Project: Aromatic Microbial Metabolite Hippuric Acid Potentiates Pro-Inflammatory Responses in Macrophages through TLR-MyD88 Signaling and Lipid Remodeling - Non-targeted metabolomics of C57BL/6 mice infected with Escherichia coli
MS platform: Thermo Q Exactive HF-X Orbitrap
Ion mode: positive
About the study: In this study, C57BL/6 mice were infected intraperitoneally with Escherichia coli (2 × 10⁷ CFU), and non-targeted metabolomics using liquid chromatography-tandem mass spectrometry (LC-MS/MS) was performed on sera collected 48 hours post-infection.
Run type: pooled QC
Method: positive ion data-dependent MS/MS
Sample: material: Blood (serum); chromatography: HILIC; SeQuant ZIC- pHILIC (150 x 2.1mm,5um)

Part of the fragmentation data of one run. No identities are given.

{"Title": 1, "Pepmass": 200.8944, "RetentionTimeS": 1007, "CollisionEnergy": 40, "x": [160.902,159.964,158.961,144.928,140.104,114.092], "intensity": [100.0,5.0,6.2,40.3,4.1,9.6]}

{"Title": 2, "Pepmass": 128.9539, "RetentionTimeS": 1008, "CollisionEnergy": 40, "x": [128.954,109.175,68.060], "intensity": [100.0,12.8,11.5]}

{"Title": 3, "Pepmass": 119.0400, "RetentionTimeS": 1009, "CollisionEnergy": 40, "x": [91.055,60.077,59.069,58.065], "intensity": [100.0,29.7,24.5,24.3]}

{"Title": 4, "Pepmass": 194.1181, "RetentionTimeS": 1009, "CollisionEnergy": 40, "x": [194.115,176.972,158.961,135.044,123.011,98.984,72.081,71.073,70.065,59.049], "intensity": [4.0,100.0,52.1,2.6,9.9,15.2,21.1,3.4,1.1,1.4]}

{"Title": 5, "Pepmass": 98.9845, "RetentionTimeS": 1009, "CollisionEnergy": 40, "x": [98.984,81.045,63.032,56.050], "intensity": [100.0,4.3,3.0,2.9]}

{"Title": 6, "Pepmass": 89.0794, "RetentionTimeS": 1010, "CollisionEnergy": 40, "x": [89.079,86.894,72.081,72.045,71.069], "intensity": [100.0,5.8,24.5,22.7,26.0]}

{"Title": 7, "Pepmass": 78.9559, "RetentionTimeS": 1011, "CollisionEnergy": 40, "x": [78.956,64.227,63.998,62.019,61.464,61.011,53.102,50.645], "intensity": [31.0,8.6,100.0,10.1,9.3,42.1,7.5,8.6]}

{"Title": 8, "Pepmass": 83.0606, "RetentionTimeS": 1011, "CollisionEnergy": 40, "x": [83.061,55.055], "intensity": [100.0,10.7]}

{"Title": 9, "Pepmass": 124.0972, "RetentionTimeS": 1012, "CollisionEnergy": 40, "x": [124.113,124.087,124.077,124.040], "intensity": [26.2,92.6,27.7,100.0]}

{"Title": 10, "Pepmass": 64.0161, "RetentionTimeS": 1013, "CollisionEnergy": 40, "x": [61.757,61.240,59.106,57.132,56.221,56.022,55.832,52.150,51.072,50.362], "intensity": [96.2,94.9,99.0,100.0,84.1,89.2,85.8,83.2,83.0,87.0]}

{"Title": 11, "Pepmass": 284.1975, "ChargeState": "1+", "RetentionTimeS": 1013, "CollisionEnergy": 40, "x": [242.918,239.140,224.908,221.906,187.915,170.134,96.853], "intensity": [100.0,72.2,49.0,28.3,30.1,33.8,27.1]}

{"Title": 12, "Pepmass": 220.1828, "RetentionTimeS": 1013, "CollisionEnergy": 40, "x": [220.183,205.159,202.968,202.925,178.976,177.128,161.096,160.965,145.102,57.070], "intensity": [39.7,100.0,14.1,16.6,7.2,6.0,20.4,9.7,5.6,4.6]}

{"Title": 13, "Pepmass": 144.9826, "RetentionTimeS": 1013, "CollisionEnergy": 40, "x": [129.353,126.433,121.967,83.684,81.694,68.749,59.864], "intensity": [69.6,61.1,100.0,57.9,66.6,56.2,62.4]}

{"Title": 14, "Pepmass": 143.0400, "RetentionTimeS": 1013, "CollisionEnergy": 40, "x": [113.150,97.101,56.003], "intensity": [77.3,100.0,83.1]}

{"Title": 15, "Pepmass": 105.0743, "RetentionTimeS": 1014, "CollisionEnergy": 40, "x": [103.055,95.049,79.054,77.039], "intensity": [34.6,100.0,46.6,67.5]}

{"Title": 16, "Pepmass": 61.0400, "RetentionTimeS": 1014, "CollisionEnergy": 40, "x": [61.040,56.565,51.410], "intensity": [100.0,1.6,1.4]}

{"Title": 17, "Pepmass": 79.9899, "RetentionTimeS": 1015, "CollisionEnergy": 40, "x": [74.580,71.726,66.888], "intensity": [100.0,94.9,80.3]}

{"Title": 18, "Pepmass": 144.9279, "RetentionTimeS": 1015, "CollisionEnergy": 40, "x": [144.928,121.967,112.718,93.352,87.384,70.850,67.592,56.552], "intensity": [100.0,67.4,44.6,38.5,41.7,39.1,37.7,37.6]}

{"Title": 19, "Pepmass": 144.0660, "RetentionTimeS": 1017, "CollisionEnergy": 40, "x": [141.427,98.060,95.768,88.660,73.220,73.112,54.576], "intensity": [67.9,100.0,81.8,59.8,66.4,64.2,69.1]}

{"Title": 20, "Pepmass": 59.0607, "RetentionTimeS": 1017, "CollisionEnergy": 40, "x": [59.061], "intensity": [100.0]}

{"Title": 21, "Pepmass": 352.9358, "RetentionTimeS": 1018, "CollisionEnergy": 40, "x": [176.972,158.961,98.984], "intensity": [100.0,46.7,14.9]}

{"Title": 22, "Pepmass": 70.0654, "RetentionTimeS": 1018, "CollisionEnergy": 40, "x": [70.065,53.039], "intensity": [100.0,4.3]}

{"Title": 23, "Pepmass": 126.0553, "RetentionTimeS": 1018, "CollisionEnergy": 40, "x": [126.055,108.045,87.057], "intensity": [100.0,22.8,10.5]}

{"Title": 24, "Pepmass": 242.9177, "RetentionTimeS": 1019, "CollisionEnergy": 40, "x": [242.918,224.907,200.998,164.931,144.018], "intensity": [100.0,84.2,2.5,2.6,2.5]}

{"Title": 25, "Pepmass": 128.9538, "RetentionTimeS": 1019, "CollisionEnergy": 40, "x": [128.954,111.117,80.004,62.982], "intensity": [100.0,7.0,6.3,13.4]}

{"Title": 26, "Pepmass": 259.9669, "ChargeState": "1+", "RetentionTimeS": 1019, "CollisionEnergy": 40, "x": [242.118,236.951,236.922,218.940,200.930,176.974], "intensity": [1.2,100.0,1.9,12.5,2.1,1.4]}

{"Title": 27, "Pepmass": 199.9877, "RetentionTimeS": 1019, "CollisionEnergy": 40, "x": [176.971,158.961,80.905,78.995], "intensity": [13.0,100.0,1.1,2.8]}

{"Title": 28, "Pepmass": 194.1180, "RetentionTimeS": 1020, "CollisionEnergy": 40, "x": [194.115,176.972,158.961,135.045,123.011,98.984,84.081,72.081,71.073,59.049], "intensity": [3.5,100.0,54.6,3.4,9.1,18.4,1.0,24.7,4.8,1.2]}

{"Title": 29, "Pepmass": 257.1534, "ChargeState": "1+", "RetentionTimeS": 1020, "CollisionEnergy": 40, "x": [257.151,234.962,221.847,216.951,212.096,168.071,123.011,90.091,72.081], "intensity": [11.3,11.0,2.8,6.2,100.0,3.3,6.2,4.4,4.7]}

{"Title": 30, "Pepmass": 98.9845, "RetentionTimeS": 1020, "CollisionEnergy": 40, "x": [99.092,99.056,99.044,98.984], "intensity": [3.5,10.4,3.4,100.0]}

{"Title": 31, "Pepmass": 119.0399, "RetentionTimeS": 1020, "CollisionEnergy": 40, "x": [100.049,91.054,85.956,65.941,60.077,59.069], "intensity": [15.5,100.0,16.7,16.5,36.4,20.7]}

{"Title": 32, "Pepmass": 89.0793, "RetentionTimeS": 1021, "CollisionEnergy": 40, "x": [89.079,72.081,72.045,71.069], "intensity": [100.0,14.5,18.4,28.7]}

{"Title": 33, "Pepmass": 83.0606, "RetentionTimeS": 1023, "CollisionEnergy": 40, "x": [83.061,55.055,51.067], "intensity": [100.0,20.5,6.5]}

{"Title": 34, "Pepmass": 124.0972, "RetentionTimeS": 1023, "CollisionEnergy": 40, "x": [101.025,54.923], "intensity": [100.0,65.8]}

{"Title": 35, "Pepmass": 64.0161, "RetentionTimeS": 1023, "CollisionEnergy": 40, "x": [62.025,60.503], "intensity": [100.0,99.9]}

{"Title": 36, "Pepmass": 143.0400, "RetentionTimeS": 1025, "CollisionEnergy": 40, "x": [102.029,97.102,66.993,60.044,59.973], "intensity": [100.0,90.9,91.1,89.7,83.6]}

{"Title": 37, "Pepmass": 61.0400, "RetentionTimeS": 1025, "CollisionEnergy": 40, "x": [61.040,50.976], "intensity": [100.0,1.4]}

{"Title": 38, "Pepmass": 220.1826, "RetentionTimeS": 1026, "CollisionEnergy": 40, "x": [220.182,205.159,202.968,202.925,178.976,177.129,161.097,160.966,93.077,57.070], "intensity": [43.0,100.0,18.3,33.5,11.9,8.5,24.4,7.9,4.0,5.3]}

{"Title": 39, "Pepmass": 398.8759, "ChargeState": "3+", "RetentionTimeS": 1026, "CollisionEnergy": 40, "x": [813.567,503.574,416.874,398.876,380.870,290.118,198.952,130.328,90.269,86.395], "intensity": [2.6,3.1,4.3,100.0,6.3,3.0,2.8,2.3,2.3,2.5]}

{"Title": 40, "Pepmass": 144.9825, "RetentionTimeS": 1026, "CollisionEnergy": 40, "x": [121.966,119.007,118.780,91.764], "intensity": [100.0,64.8,67.8,66.2]}

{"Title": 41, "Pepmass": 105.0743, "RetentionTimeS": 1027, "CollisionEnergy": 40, "x": [95.049,79.054,70.024], "intensity": [100.0,50.0,44.8]}

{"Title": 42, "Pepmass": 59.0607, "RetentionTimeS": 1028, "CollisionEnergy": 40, "x": [59.061], "intensity": [100.0]}

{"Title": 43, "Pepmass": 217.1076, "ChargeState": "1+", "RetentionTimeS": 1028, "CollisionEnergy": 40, "x": [176.972,174.085,158.961,156.074,112.048,98.984,97.005,78.995], "intensity": [100.0,1.5,71.6,2.0,1.2,23.2,1.6,1.2]}

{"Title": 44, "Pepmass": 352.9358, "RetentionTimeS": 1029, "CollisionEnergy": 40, "x": [352.936,176.972,158.961,98.984,97.005], "intensity": [1.2,100.0,48.9,15.8,1.2]}

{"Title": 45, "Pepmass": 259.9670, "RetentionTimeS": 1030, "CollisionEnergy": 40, "x": [236.951,218.940,200.930,176.974], "intensity": [100.0,10.9,2.5,1.5]}

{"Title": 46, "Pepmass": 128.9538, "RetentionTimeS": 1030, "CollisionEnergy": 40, "x": [128.954,83.085,64.953,62.982], "intensity": [100.0,11.9,10.8,17.2]}

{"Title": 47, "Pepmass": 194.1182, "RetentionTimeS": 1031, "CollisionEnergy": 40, "x": [194.118,176.972,158.961,147.081,135.044,123.011,98.984,72.081,71.073,59.049], "intensity": [3.1,100.0,58.7,1.1,3.0,10.4,18.8,25.4,4.0,1.0]}

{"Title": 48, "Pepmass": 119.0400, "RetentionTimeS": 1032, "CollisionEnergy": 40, "x": [96.024,91.055,74.016,60.077,59.073,59.069], "intensity": [18.6,100.0,14.6,34.6,21.3,28.0]}

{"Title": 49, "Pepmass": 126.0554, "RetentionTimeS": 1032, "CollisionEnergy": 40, "x": [126.056,108.045,107.648,105.769,64.488,53.293,51.421,50.809], "intensity": [100.0,20.7,10.4,10.1,10.1,11.6,8.7,9.3]}

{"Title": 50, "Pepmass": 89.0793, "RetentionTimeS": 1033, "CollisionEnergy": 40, "x": [89.079,72.081,72.044,71.069], "intensity": [100.0,9.5,17.3,34.3]}

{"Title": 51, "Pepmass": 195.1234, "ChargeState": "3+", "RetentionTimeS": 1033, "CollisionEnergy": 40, "x": [195.120,177.975,176.972,159.965,158.961,133.086,123.011,89.060,73.084,72.081], "intensity": [42.9,100.0,75.7,35.7,42.2,26.1,34.1,87.6,64.3,69.4]}

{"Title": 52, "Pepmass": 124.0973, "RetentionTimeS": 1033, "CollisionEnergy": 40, "x": [77.075,52.901], "intensity": [100.0,78.2]}

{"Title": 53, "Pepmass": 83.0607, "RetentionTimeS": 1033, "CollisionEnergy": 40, "x": [83.061,78.106,55.055], "intensity": [100.0,7.5,24.4]}

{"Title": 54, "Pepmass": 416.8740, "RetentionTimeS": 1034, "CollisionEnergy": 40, "x": [416.875,297.024,273.086,220.019,115.094], "intensity": [100.0,7.1,7.6,6.4,7.1]}

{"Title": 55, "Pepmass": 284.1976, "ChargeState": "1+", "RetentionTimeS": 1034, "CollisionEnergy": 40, "x": [242.918,239.139,226.172,217.161,193.134], "intensity": [51.2,86.6,100.0,32.0,34.3]}

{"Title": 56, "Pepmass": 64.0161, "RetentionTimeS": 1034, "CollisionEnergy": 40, "x": [56.025,55.652], "intensity": [100.0,96.7]}

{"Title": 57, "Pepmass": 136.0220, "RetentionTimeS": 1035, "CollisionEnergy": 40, "x": [136.022,109.011], "intensity": [100.0,6.6]}

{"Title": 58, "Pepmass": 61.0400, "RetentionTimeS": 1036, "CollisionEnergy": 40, "x": [61.040,57.767,56.435], "intensity": [100.0,1.5,1.4]}

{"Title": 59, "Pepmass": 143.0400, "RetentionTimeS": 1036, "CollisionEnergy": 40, "x": [120.024,78.997,68.913], "intensity": [100.0,88.1,96.9]}

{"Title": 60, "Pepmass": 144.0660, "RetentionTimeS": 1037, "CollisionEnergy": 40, "x": [144.066,137.235,128.671,110.741,94.616,90.279,75.917,67.560], "intensity": [100.0,47.6,52.9,58.5,55.2,50.7,51.1,52.4]}

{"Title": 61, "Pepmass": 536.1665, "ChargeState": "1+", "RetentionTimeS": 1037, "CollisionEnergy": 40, "x": [503.104,359.925,344.978,299.062,226.933,225.044,167.056,149.046,91.057,73.047], "intensity": [13.1,19.1,13.6,100.0,13.8,13.3,27.9,27.1,12.5,32.0]}

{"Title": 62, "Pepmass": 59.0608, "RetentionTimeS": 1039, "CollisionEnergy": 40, "x": [59.061,56.065], "intensity": [100.0,0.8]}

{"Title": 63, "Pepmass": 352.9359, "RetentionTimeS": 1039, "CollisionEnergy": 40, "x": [176.972,158.961,98.984,97.006], "intensity": [100.0,50.6,16.0,1.1]}

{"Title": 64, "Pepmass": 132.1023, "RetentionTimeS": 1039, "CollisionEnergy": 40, "x": [111.314,108.766,101.863,96.385,88.983], "intensity": [86.4,94.3,84.8,87.2,100.0]}

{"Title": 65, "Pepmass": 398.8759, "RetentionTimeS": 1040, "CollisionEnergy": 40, "x": [398.877,383.123,380.870,205.867,78.004], "intensity": [100.0,3.3,6.0,3.1,3.0]}

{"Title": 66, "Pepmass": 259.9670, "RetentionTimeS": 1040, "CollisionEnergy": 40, "x": [236.951,218.940,200.930,176.974], "intensity": [100.0,11.9,2.7,1.3]}

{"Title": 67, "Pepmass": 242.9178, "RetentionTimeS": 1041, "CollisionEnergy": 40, "x": [242.917,224.907,171.834,79.041], "intensity": [95.2,100.0,5.4,5.1]}

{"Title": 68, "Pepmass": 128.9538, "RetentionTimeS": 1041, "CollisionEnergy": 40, "x": [128.954,74.308,71.975,62.982,57.868,54.739,53.376], "intensity": [100.0,24.4,24.4,29.1,18.7,21.0,18.7]}

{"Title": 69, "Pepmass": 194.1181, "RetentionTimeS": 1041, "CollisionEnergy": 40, "x": [194.116,176.972,158.961,135.044,123.011,98.984,72.081,71.073], "intensity": [4.5,100.0,50.5,3.5,9.6,16.0,20.4,3.6]}

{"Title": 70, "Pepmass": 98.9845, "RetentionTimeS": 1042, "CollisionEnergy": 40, "x": [98.985,82.029], "intensity": [100.0,5.5]}

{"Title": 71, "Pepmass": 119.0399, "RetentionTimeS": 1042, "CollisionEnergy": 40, "x": [96.023,91.054,60.076,58.066], "intensity": [18.2,100.0,18.8,16.7]}

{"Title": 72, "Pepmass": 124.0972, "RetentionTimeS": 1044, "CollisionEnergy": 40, "x": [101.026], "intensity": [100.0]}

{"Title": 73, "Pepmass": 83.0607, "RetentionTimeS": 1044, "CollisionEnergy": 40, "x": [83.061,78.789,69.549,62.221,55.055], "intensity": [100.0,6.1,6.8,6.1,17.1]}

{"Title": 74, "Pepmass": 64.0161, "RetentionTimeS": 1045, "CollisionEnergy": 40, "x": [59.245], "intensity": [100.0]}

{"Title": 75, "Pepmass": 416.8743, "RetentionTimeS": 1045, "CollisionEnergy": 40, "x": [416.874,375.903,248.098,168.830,124.024], "intensity": [100.0,9.7,6.8,8.3,7.3]}

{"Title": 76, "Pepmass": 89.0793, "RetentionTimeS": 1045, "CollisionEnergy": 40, "x": [89.079,78.049,72.081,72.044,71.069], "intensity": [100.0,7.3,11.5,15.0,38.9]}

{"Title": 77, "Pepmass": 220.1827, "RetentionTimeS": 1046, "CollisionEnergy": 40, "x": [220.182,205.159,202.968,202.924,178.976,177.128,161.097,160.965,145.102,93.932], "intensity": [46.6,100.0,17.7,17.2,9.3,8.9,21.1,8.5,3.6,3.6]}

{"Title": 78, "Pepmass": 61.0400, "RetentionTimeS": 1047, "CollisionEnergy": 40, "x": [61.040,59.087,50.350], "intensity": [100.0,1.3,1.7]}

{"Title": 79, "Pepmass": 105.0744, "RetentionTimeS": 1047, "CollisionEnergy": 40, "x": [95.050,90.060,77.039], "intensity": [100.0,47.7,84.6]}

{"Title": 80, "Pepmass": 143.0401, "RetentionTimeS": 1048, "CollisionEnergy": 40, "x": [136.047,135.899,61.934], "intensity": [99.9,94.9,100.0]}

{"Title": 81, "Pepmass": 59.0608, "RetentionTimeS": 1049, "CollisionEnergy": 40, "x": [59.061], "intensity": [100.0]}

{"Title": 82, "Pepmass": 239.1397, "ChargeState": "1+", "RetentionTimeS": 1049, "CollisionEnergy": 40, "x": [234.962,222.132,216.952,213.131,198.954,198.939,194.137,177.111,166.142,56.050], "intensity": [100.0,4.4,40.6,3.3,11.2,6.6,19.9,3.4,4.3,2.8]}

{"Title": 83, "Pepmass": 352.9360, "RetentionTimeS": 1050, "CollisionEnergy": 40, "x": [176.972,158.961,98.985], "intensity": [100.0,51.7,16.1]}

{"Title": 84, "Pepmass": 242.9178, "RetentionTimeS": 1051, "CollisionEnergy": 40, "x": [242.918,224.906,206.839,57.006], "intensity": [100.0,83.1,7.7,7.9]}

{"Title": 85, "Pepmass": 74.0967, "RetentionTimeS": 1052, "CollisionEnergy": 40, "x": [74.097,56.050], "intensity": [100.0,1.9]}

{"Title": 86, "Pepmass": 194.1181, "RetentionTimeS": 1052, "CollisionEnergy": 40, "x": [194.115,176.972,158.961,135.044,123.011,98.984,72.081,71.073], "intensity": [3.8,100.0,53.7,3.5,11.0,16.8,23.6,4.3]}

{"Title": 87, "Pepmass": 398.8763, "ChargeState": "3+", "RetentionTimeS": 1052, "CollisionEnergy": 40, "x": [520.145,416.883,398.877,380.869,295.661,234.566,177.709,82.730], "intensity": [2.7,3.3,100.0,10.6,2.1,2.1,2.4,2.3]}

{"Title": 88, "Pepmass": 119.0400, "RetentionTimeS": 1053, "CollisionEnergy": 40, "x": [91.054,60.077,59.073,59.069], "intensity": [100.0,21.0,15.7,19.8]}

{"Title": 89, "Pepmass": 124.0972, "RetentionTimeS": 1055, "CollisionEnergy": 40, "x": [75.704], "intensity": [100.0]}

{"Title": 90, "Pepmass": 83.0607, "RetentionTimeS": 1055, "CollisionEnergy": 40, "x": [83.061,55.055,51.984], "intensity": [100.0,16.6,6.4]}

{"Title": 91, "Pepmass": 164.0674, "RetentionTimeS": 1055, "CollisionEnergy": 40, "x": [118.035,106.037,105.033,100.025,82.014,63.043], "intensity": [21.8,7.2,7.8,100.0,36.6,5.6]}

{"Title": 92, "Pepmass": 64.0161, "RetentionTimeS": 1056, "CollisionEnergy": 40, "x": [61.625,61.171,60.425,59.890,58.868,58.865,56.309,53.464,52.596,52.333], "intensity": [70.0,73.2,63.8,66.8,100.0,78.0,64.0,67.0,65.3,88.0]}

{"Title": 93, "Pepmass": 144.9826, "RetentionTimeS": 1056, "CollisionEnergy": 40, "x": [136.112,121.966,111.088,60.025,58.945], "intensity": [69.1,100.0,51.5,52.5,52.2]}

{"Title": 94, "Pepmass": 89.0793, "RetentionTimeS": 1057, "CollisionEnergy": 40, "x": [89.079,72.081,72.045,71.069], "intensity": [100.0,14.7,19.9,35.8]}

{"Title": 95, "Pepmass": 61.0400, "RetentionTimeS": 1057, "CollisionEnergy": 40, "x": [61.040,51.971], "intensity": [100.0,1.4]}

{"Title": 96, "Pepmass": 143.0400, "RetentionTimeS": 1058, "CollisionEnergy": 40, "x": [117.008,97.101,57.960], "intensity": [92.7,100.0,86.3]}

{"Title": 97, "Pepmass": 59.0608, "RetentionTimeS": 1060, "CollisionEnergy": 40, "x": [59.061,56.962], "intensity": [100.0,0.7]}

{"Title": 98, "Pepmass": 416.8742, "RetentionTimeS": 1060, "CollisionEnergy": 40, "x": [416.876,388.716,320.278,304.199], "intensity": [100.0,7.8,8.9,8.5]}

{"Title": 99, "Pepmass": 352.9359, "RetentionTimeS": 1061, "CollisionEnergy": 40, "x": [176.972,158.961,98.984], "intensity": [100.0,47.6,15.8]}

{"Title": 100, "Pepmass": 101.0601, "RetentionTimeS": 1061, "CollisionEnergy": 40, "x": [101.060,55.054], "intensity": [93.7,100.0]}

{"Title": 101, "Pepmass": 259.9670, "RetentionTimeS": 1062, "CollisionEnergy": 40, "x": [236.951,218.940,200.931,176.974], "intensity": [100.0,10.6,2.4,1.2]}

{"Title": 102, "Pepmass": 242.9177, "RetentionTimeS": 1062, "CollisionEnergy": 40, "x": [242.918,232.809,224.907,93.960], "intensity": [100.0,13.2,87.5,8.6]}

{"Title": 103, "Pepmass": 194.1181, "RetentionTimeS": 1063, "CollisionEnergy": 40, "x": [194.115,176.972,158.961,158.939,147.081,135.045,123.012,98.984,72.081,71.073], "intensity": [3.5,100.0,53.3,1.1,1.4,2.6,10.1,17.1,21.9,4.5]}

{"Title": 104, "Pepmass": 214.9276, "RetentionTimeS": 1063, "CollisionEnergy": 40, "x": [171.069,137.072,126.010,125.007,114.986,102.965,90.092,85.045,72.081,70.065], "intensity": [77.3,73.0,75.0,100.0,52.1,60.9,73.8,54.2,74.7,49.8]}

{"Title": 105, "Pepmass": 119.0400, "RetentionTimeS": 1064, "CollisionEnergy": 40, "x": [91.055,60.077,59.073,59.069], "intensity": [100.0,21.2,23.6,17.8]}

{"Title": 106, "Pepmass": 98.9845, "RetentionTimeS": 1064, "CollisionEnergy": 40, "x": [98.985,82.065], "intensity": [100.0,2.4]}

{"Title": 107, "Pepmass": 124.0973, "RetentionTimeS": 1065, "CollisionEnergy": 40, "x": [96.045,88.095], "intensity": [100.0,83.0]}

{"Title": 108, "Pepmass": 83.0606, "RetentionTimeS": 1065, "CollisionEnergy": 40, "x": [83.061,55.055,54.843], "intensity": [100.0,25.2,7.0]}

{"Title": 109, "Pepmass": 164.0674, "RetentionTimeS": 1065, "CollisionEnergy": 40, "x": [118.035,106.037,105.034,100.025,82.014], "intensity": [22.2,10.1,8.3,100.0,43.9]}

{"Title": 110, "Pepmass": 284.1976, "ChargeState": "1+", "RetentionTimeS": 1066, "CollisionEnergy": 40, "x": [242.916,239.140,226.169,193.134,126.969], "intensity": [38.5,99.1,100.0,37.7,29.5]}

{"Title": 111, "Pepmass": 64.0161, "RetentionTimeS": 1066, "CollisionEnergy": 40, "x": [59.755,59.590,54.733,54.668,54.434,53.124,53.023,52.802,51.824,51.044], "intensity": [81.1,96.8,100.0,86.9,93.8,78.7,79.5,78.1,74.7,84.4]}

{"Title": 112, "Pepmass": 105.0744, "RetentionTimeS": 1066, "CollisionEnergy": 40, "x": [95.049], "intensity": [100.0]}

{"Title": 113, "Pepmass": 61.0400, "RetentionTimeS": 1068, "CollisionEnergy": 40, "x": [61.040,56.292,51.482], "intensity": [100.0,1.3,1.3]}

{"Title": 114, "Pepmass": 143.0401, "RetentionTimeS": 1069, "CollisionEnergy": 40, "x": [83.086,74.269,63.575,59.744], "intensity": [100.0,87.3,97.0,93.8]}

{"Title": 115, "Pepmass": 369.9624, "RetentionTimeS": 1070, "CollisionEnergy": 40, "x": [176.971,158.962,76.718,75.295,71.267], "intensity": [100.0,25.4,12.9,11.4,13.5]}

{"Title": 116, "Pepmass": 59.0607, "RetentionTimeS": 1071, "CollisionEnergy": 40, "x": [59.061], "intensity": [100.0]}

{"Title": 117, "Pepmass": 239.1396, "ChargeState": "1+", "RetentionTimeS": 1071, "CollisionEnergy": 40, "x": [234.962,222.133,216.952,213.132,198.955,198.941,194.138,180.931,177.111,125.108], "intensity": [100.0,4.9,38.6,5.4,7.2,8.6,20.8,2.5,2.4,3.3]}

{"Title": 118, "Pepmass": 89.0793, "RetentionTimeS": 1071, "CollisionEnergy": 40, "x": [89.079,72.081,72.045,71.069], "intensity": [100.0,16.0,21.6,27.6]}
